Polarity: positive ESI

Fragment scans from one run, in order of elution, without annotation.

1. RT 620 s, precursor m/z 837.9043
pico 837.902 intens. 100, pico 725.824 intens. 10, pico 835.594 intens. 9, pico 759.857 intens. 7, pico 429.299 intens. 7, pico 833.890 intens. 7, pico 173.080 intens. 7, pico 458.325 intens. 7, pico 774.233 intens. 6, pico 774.514 intens. 6, pico 115.072 intens. 6, pico 795.552 intens. 6, pico 775.541 intens. 5, pico 836.253 intens. 5, pico 137.108 intens. 5, pico 343.750 intens. 5, pico 533.272 intens. 5, pico 834.222 intens. 5, pico 771.651 intens. 5, pico 551.695 intens. 5, pico 726.178 intens. 5, pico 835.229 intens. 5

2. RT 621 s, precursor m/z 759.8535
pico 759.853 intens. 100, pico 757.868 intens. 5, pico 758.197 intens. 4, pico 757.519 intens. 2, pico 740.506 intens. 2, pico 757.616 intens. 2, pico 740.169 intens. 2, pico 99.080 intens. 2, pico 117.090 intens. 2, pico 756.546 intens. 2, pico 215.159 intens. 2, pico 715.011 intens. 1, pico 517.332 intens. 1, pico 758.329 intens. 1, pico 247.827 intens. 1, pico 255.187 intens. 1, pico 757.198 intens. 1, pico 758.269 intens. 1

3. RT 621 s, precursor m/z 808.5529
pico 808.557 intens. 100, pico 804.545 intens. 30, pico 805.614 intens. 19, pico 805.531 intens. 14, pico 804.227 intens. 13, pico 806.903 intens. 13, pico 804.887 intens. 13, pico 806.569 intens. 11, pico 789.538 intens. 11, pico 789.205 intens. 10, pico 803.881 intens. 9, pico 759.868 intens. 9, pico 805.107 intens. 8, pico 755.180 intens. 7, pico 749.503 intens. 7, pico 481.811 intens. 7, pico 789.267 intens. 7, pico 805.210 intens. 6, pico 788.865 intens. 6, pico 795.388 intens. 6, pico 374.741 intens. 5, pico 740.847 intens. 5

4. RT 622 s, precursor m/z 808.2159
pico 808.214 intens. 100, pico 804.213 intens. 48, pico 803.877 intens. 40, pico 804.549 intens. 27, pico 805.613 intens. 26, pico 806.563 intens. 16, pico 805.567 intens. 16, pico 804.892 intens. 14, pico 117.092 intens. 11, pico 99.083 intens. 9, pico 805.193 intens. 9, pico 725.830 intens. 9, pico 789.216 intens. 8, pico 726.163 intens. 8, pico 759.853 intens. 7, pico 725.496 intens. 7, pico 380.744 intens. 7, pico 752.973 intens. 7, pico 781.540 intens. 7, pico 791.597 intens. 7, pico 806.616 intens. 7, pico 734.735 intens. 7

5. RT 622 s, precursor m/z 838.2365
pico 838.238 intens. 100, pico 835.588 intens. 37, pico 835.922 intens. 25, pico 836.252 intens. 24, pico 836.576 intens. 14, pico 784.195 intens. 13, pico 409.263 intens. 12, pico 834.595 intens. 12, pico 662.444 intens. 11, pico 834.826 intens. 11, pico 776.731 intens. 11, pico 598.394 intens. 11, pico 765.052 intens. 11, pico 583.393 intens. 10, pico 187.086 intens. 10, pico 662.105 intens. 9, pico 836.059 intens. 9, pico 779.552 intens. 9, pico 267.156 intens. 8, pico 349.901 intens. 8, pico 429.285 intens. 8, pico 671.443 intens. 8

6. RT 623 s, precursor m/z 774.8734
pico 774.862 intens. 100, pico 772.546 intens. 6, pico 773.207 intens. 6, pico 726.170 intens. 6, pico 772.870 intens. 4, pico 771.842 intens. 3, pico 726.839 intens. 3, pico 725.503 intens. 3, pico 99.079 intens. 3, pico 772.606 intens. 3, pico 545.389 intens. 3, pico 215.163 intens. 2, pico 768.876 intens. 2, pico 81.029 intens. 2, pico 438.285 intens. 2, pico 742.359 intens. 2, pico 157.117 intens. 2, pico 177.117 intens. 2, pico 562.377 intens. 2, pico 478.306 intens. 2, pico 496.316 intens. 2, pico 684.464 intens. 2

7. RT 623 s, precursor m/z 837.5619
pico 837.563 intens. 100, pico 833.573 intens. 11, pico 834.582 intens. 10, pico 834.785 intens. 8, pico 743.357 intens. 8, pico 197.111 intens. 7, pico 387.238 intens. 7, pico 267.124 intens. 7, pico 395.373 intens. 7, pico 744.842 intens. 7, pico 760.189 intens. 7, pico 833.286 intens. 7, pico 345.240 intens. 7, pico 835.606 intens. 7, pico 173.078 intens. 6, pico 788.879 intens. 6, pico 315.871 intens. 6, pico 773.862 intens. 6, pico 561.870 intens. 6, pico 302.713 intens. 6, pico 587.492 intens. 5, pico 759.863 intens. 5

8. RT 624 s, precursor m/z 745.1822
pico 745.179 intens. 100, pico 725.501 intens. 11, pico 741.510 intens. 9, pico 725.833 intens. 9, pico 743.522 intens. 6, pico 743.182 intens. 5, pico 741.176 intens. 5, pico 726.502 intens. 4, pico 741.839 intens. 4, pico 438.285 intens. 3, pico 117.099 intens. 3, pico 743.289 intens. 3, pico 322.219 intens. 3, pico 273.186 intens. 3, pico 726.175 intens. 3, pico 99.083 intens. 3, pico 603.398 intens. 3, pico 737.500 intens. 2, pico 115.075 intens. 2, pico 445.279 intens. 2, pico 740.887 intens. 2, pico 409.269 intens. 2

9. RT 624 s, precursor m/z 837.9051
pico 837.898 intens. 100, pico 835.596 intens. 30, pico 835.936 intens. 12, pico 836.261 intens. 12, pico 267.178 intens. 9, pico 817.884 intens. 9, pico 606.399 intens. 9, pico 789.215 intens. 8, pico 173.079 intens. 8, pico 789.877 intens. 7, pico 835.082 intens. 7, pico 789.547 intens. 6, pico 548.368 intens. 6, pico 783.864 intens. 6, pico 788.860 intens. 6, pico 704.635 intens. 5, pico 497.315 intens. 5, pico 784.194 intens. 5, pico 834.565 intens. 5, pico 505.287 intens. 5, pico 659.482 intens. 5, pico 725.523 intens. 5

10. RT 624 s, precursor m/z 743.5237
pico 740.507 intens. 100, pico 740.174 intens. 67, pico 740.850 intens. 67, pico 741.177 intens. 38, pico 741.519 intens. 20, pico 725.824 intens. 12, pico 725.497 intens. 10, pico 233.184 intens. 8, pico 409.258 intens. 8, pico 679.475 intens. 7, pico 641.422 intens. 7, pico 740.005 intens. 7, pico 740.262 intens. 7, pico 740.241 intens. 6, pico 175.133 intens. 6, pico 741.927 intens. 6, pico 691.275 intens. 5, pico 740.084 intens. 5, pico 691.480 intens. 5, pico 726.842 intens. 5, pico 367.211 intens. 5, pico 159.139 intens. 4

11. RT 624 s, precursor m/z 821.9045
pico 818.221 intens. 100, pico 818.560 intens. 62, pico 818.893 intens. 54, pico 820.099 intens. 42, pico 819.595 intens. 19, pico 819.537 intens. 16, pico 817.557 intens. 16, pico 440.657 intens. 15, pico 759.513 intens. 14, pico 819.234 intens. 14, pico 783.796 intens. 14, pico 816.847 intens. 14, pico 817.892 intens. 14, pico 389.273 intens. 13, pico 512.664 intens. 13, pico 812.536 intens. 12, pico 311.924 intens. 12, pico 745.160 intens. 12, pico 605.909 intens. 11, pico 721.468 intens. 11, pico 817.602 intens. 11, pico 562.353 intens. 11

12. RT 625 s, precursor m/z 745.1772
pico 745.176 intens. 100, pico 725.837 intens. 8, pico 725.492 intens. 6, pico 741.839 intens. 5, pico 743.487 intens. 5, pico 743.185 intens. 5, pico 726.164 intens. 4, pico 743.525 intens. 4, pico 741.172 intens. 4, pico 117.086 intens. 3, pico 99.082 intens. 3, pico 563.383 intens. 3, pico 552.362 intens. 3, pico 354.929 intens. 3, pico 305.869 intens. 3, pico 564.389 intens. 3, pico 737.497 intens. 3, pico 740.318 intens. 2, pico 273.188 intens. 2, pico 249.170 intens. 2, pico 742.860 intens. 2

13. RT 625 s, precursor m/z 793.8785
pico 793.881 intens. 100, pico 789.868 intens. 41, pico 789.535 intens. 21, pico 790.212 intens. 19, pico 790.560 intens. 16, pico 774.519 intens. 9, pico 774.878 intens. 9, pico 774.192 intens. 8, pico 750.148 intens. 8, pico 791.555 intens. 7, pico 330.211 intens. 6, pico 740.166 intens. 6, pico 417.269 intens. 6, pico 791.890 intens. 6, pico 763.844 intens. 6, pico 725.485 intens. 6, pico 792.198 intens. 6, pico 81.071 intens. 6, pico 741.153 intens. 5, pico 575.385 intens. 5, pico 744.829 intens. 5, pico 772.574 intens. 5

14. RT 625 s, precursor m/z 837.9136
pico 760.193 intens. 100, pico 836.246 intens. 76, pico 725.496 intens. 67, pico 835.954 intens. 67, pico 833.586 intens. 62, pico 835.578 intens. 61, pico 272.163 intens. 58, pico 793.885 intens. 55, pico 458.301 intens. 53, pico 176.119 intens. 50, pico 834.564 intens. 50, pico 381.735 intens. 47, pico 744.874 intens. 47, pico 835.864 intens. 47, pico 325.200 intens. 45, pico 773.863 intens. 45, pico 778.862 intens. 45, pico 487.323 intens. 43, pico 813.334 intens. 43, pico 435.956 intens. 42, pico 489.329 intens. 42, pico 555.056 intens. 42

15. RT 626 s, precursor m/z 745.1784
pico 745.176 intens. 100, pico 726.174 intens. 5, pico 725.825 intens. 3, pico 725.486 intens. 3, pico 743.522 intens. 3, pico 741.494 intens. 3, pico 743.190 intens. 3, pico 737.498 intens. 3, pico 741.849 intens. 3, pico 725.777 intens. 2, pico 729.005 intens. 2, pico 389.253 intens. 2, pico 496.333 intens. 2, pico 438.276 intens. 2, pico 741.192 intens. 2, pico 447.284 intens. 2, pico 742.181 intens. 2, pico 157.125 intens. 2, pico 742.841 intens. 2, pico 293.703 intens. 2, pico 525.350 intens. 2, pico 622.409 intens. 2

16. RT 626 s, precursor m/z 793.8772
pico 793.877 intens. 100, pico 790.212 intens. 36, pico 789.872 intens. 29, pico 774.526 intens. 18, pico 791.555 intens. 18, pico 789.540 intens. 16, pico 790.534 intens. 15, pico 774.868 intens. 13, pico 789.589 intens. 12, pico 791.219 intens. 12, pico 790.060 intens. 12, pico 759.869 intens. 11, pico 775.187 intens. 10, pico 745.489 intens. 9, pico 792.221 intens. 9, pico 790.587 intens. 9, pico 495.323 intens. 8, pico 791.879 intens. 8, pico 791.044 intens. 8, pico 719.508 intens. 8, pico 777.244 intens. 8, pico 694.715 intens. 7

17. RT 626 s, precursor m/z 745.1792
pico 745.178 intens. 100, pico 743.523 intens. 9, pico 725.831 intens. 5, pico 743.191 intens. 3, pico 725.497 intens. 3, pico 742.503 intens. 3, pico 742.851 intens. 3, pico 726.160 intens. 2, pico 175.132 intens. 2, pico 741.507 intens. 2, pico 737.511 intens. 2, pico 743.371 intens. 2, pico 360.245 intens. 2, pico 738.195 intens. 2, pico 741.180 intens. 2, pico 563.381 intens. 1, pico 233.173 intens. 1, pico 302.211 intens. 1, pico 524.339 intens. 1, pico 742.054 intens. 1, pico 364.244 intens. 1

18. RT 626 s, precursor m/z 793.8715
pico 793.876 intens. 100, pico 789.867 intens. 59, pico 774.867 intens. 16, pico 790.223 intens. 15, pico 790.544 intens. 13, pico 745.170 intens. 11, pico 774.547 intens. 11, pico 215.150 intens. 11, pico 621.419 intens. 10, pico 791.538 intens. 10, pico 775.204 intens. 10, pico 774.191 intens. 10, pico 641.374 intens. 9, pico 351.235 intens. 8, pico 789.542 intens. 8, pico 792.244 intens. 8, pico 230.163 intens. 8, pico 769.202 intens. 8, pico 305.193 intens. 8, pico 481.319 intens. 7, pico 791.062 intens. 7, pico 790.331 intens. 7

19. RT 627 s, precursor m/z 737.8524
pico 735.496 intens. 100, pico 735.840 intens. 60, pico 734.831 intens. 56, pico 735.161 intens. 37, pico 734.516 intens. 35, pico 371.245 intens. 31, pico 496.333 intens. 30, pico 554.368 intens. 29, pico 186.122 intens. 29, pico 99.080 intens. 28, pico 302.728 intens. 26, pico 157.124 intens. 24, pico 247.834 intens. 24, pico 467.304 intens. 23, pico 736.197 intens. 23, pico 233.182 intens. 21, pico 429.281 intens. 21, pico 380.253 intens. 21, pico 447.294 intens. 21, pico 343.900 intens. 20, pico 735.560 intens. 20, pico 325.215 intens. 19

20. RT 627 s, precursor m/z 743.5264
pico 740.508 intens. 100, pico 740.178 intens. 65, pico 740.837 intens. 60, pico 364.245 intens. 28, pico 726.160 intens. 21, pico 741.185 intens. 21, pico 725.486 intens. 19, pico 740.251 intens. 18, pico 741.530 intens. 18, pico 267.176 intens. 15, pico 741.037 intens. 15, pico 737.497 intens. 14, pico 273.187 intens. 12, pico 437.264 intens. 12, pico 555.382 intens. 12, pico 305.868 intens. 12, pico 567.038 intens. 12, pico 583.893 intens. 11, pico 739.984 intens. 11, pico 215.147 intens. 10, pico 725.831 intens. 10, pico 233.090 intens. 9

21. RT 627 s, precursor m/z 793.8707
pico 793.875 intens. 100, pico 789.869 intens. 15, pico 792.224 intens. 11, pico 790.542 intens. 10, pico 790.217 intens. 10, pico 774.207 intens. 9, pico 791.565 intens. 8, pico 791.872 intens. 8, pico 774.539 intens. 7, pico 774.879 intens. 7, pico 744.843 intens. 6, pico 774.930 intens. 5, pico 790.854 intens. 4, pico 698.458 intens. 4, pico 735.501 intens. 4, pico 175.133 intens. 4, pico 554.867 intens. 4, pico 497.329 intens. 4, pico 757.932 intens. 4, pico 792.290 intens. 4, pico 383.268 intens. 4, pico 409.291 intens. 4

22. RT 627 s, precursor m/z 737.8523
pico 734.819 intens. 100, pico 467.308 intens. 87, pico 735.492 intens. 72, pico 438.288 intens. 59, pico 735.835 intens. 45, pico 117.092 intens. 44, pico 438.789 intens. 43, pico 735.164 intens. 42, pico 233.176 intens. 40, pico 380.246 intens. 36, pico 735.571 intens. 36, pico 447.298 intens. 34, pico 409.259 intens. 33, pico 735.124 intens. 28, pico 466.803 intens. 27, pico 736.148 intens. 27, pico 612.376 intens. 26, pico 322.201 intens. 26, pico 567.351 intens. 26, pico 718.748 intens. 26, pico 603.406 intens. 24, pico 612.417 intens. 24

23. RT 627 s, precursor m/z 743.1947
pico 740.506 intens. 100, pico 740.164 intens. 82, pico 740.839 intens. 53, pico 741.519 intens. 47, pico 741.184 intens. 36, pico 743.191 intens. 30, pico 621.417 intens. 28, pico 738.512 intens. 27, pico 389.252 intens. 25, pico 248.165 intens. 22, pico 372.240 intens. 20, pico 364.253 intens. 19, pico 739.827 intens. 19, pico 619.410 intens. 19, pico 740.250 intens. 19, pico 561.362 intens. 18, pico 735.264 intens. 18, pico 467.807 intens. 17, pico 719.487 intens. 17, pico 132.987 intens. 16, pico 305.867 intens. 16, pico 740.994 intens. 15

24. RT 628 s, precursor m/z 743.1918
pico 740.491 intens. 100, pico 740.166 intens. 65, pico 740.837 intens. 65, pico 739.525 intens. 41, pico 741.177 intens. 34, pico 739.835 intens. 28, pico 563.379 intens. 27, pico 741.575 intens. 24, pico 286.859 intens. 24, pico 703.713 intens. 22, pico 725.810 intens. 21, pico 741.507 intens. 21, pico 302.212 intens. 20, pico 737.495 intens. 20, pico 233.178 intens. 20, pico 554.362 intens. 20, pico 363.920 intens. 19, pico 725.852 intens. 19, pico 370.262 intens. 19, pico 99.080 intens. 18, pico 305.858 intens. 16, pico 740.246 intens. 16

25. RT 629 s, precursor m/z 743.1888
pico 740.501 intens. 100, pico 740.837 intens. 46, pico 740.168 intens. 45, pico 679.461 intens. 36, pico 739.515 intens. 35, pico 739.993 intens. 33, pico 741.186 intens. 26, pico 525.361 intens. 21, pico 741.016 intens. 19, pico 740.231 intens. 19, pico 371.237 intens. 17, pico 598.552 intens. 17, pico 640.958 intens. 16, pico 175.131 intens. 15, pico 438.796 intens. 15, pico 117.088 intens. 14, pico 741.232 intens. 14, pico 741.540 intens. 14

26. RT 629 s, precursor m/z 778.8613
pico 774.862 intens. 100, pico 775.195 intens. 61, pico 778.864 intens. 34, pico 775.534 intens. 28, pico 760.184 intens. 25, pico 774.530 intens. 17, pico 776.554 intens. 16, pico 759.853 intens. 13, pico 759.523 intens. 10, pico 777.050 intens. 8, pico 725.825 intens. 8, pico 495.327 intens. 8, pico 776.469 intens. 8, pico 776.748 intens. 8, pico 760.536 intens. 7, pico 117.091 intens. 6, pico 191.132 intens. 6, pico 305.869 intens. 5, pico 759.099 intens. 5, pico 772.141 intens. 5, pico 215.155 intens. 5, pico 348.248 intens. 5

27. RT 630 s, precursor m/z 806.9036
pico 803.209 intens. 100, pico 803.881 intens. 92, pico 802.876 intens. 61, pico 803.556 intens. 54, pico 804.209 intens. 46, pico 806.908 intens. 31, pico 437.279 intens. 27, pico 263.148 intens. 26, pico 355.246 intens. 26, pico 737.509 intens. 25, pico 489.307 intens. 24, pico 750.180 intens. 23, pico 473.661 intens. 21, pico 524.326 intens. 21, pico 805.381 intens. 20, pico 637.402 intens. 20, pico 739.265 intens. 20, pico 755.877 intens. 20, pico 805.001 intens. 20, pico 805.289 intens. 20, pico 355.014 intens. 19, pico 417.271 intens. 19

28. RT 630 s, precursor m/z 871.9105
pico 871.912 intens. 100, pico 869.087 intens. 69, pico 867.572 intens. 61, pico 759.515 intens. 55, pico 867.932 intens. 41, pico 870.250 intens. 41, pico 745.181 intens. 39, pico 556.415 intens. 38, pico 759.833 intens. 38, pico 827.899 intens. 35, pico 869.856 intens. 35, pico 306.148 intens. 32, pico 226.980 intens. 31, pico 823.581 intens. 31, pico 868.584 intens. 31, pico 825.998 intens. 30, pico 847.885 intens. 30, pico 362.962 intens. 29, pico 812.903 intens. 29, pico 868.929 intens. 28, pico 851.892 intens. 28, pico 852.568 intens. 28

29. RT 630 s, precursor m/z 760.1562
pico 758.206 intens. 100, pico 758.529 intens. 77, pico 758.317 intens. 72, pico 757.537 intens. 46, pico 305.874 intens. 44, pico 233.173 intens. 41, pico 621.415 intens. 41, pico 214.137 intens. 40, pico 756.501 intens. 39, pico 758.132 intens. 34, pico 117.092 intens. 34, pico 409.768 intens. 31, pico 266.174 intens. 30, pico 752.819 intens. 29, pico 583.396 intens. 28, pico 255.132 intens. 26, pico 295.198 intens. 26, pico 503.845 intens. 26, pico 331.212 intens. 25, pico 735.481 intens. 25, pico 756.584 intens. 25, pico 757.850 intens. 25
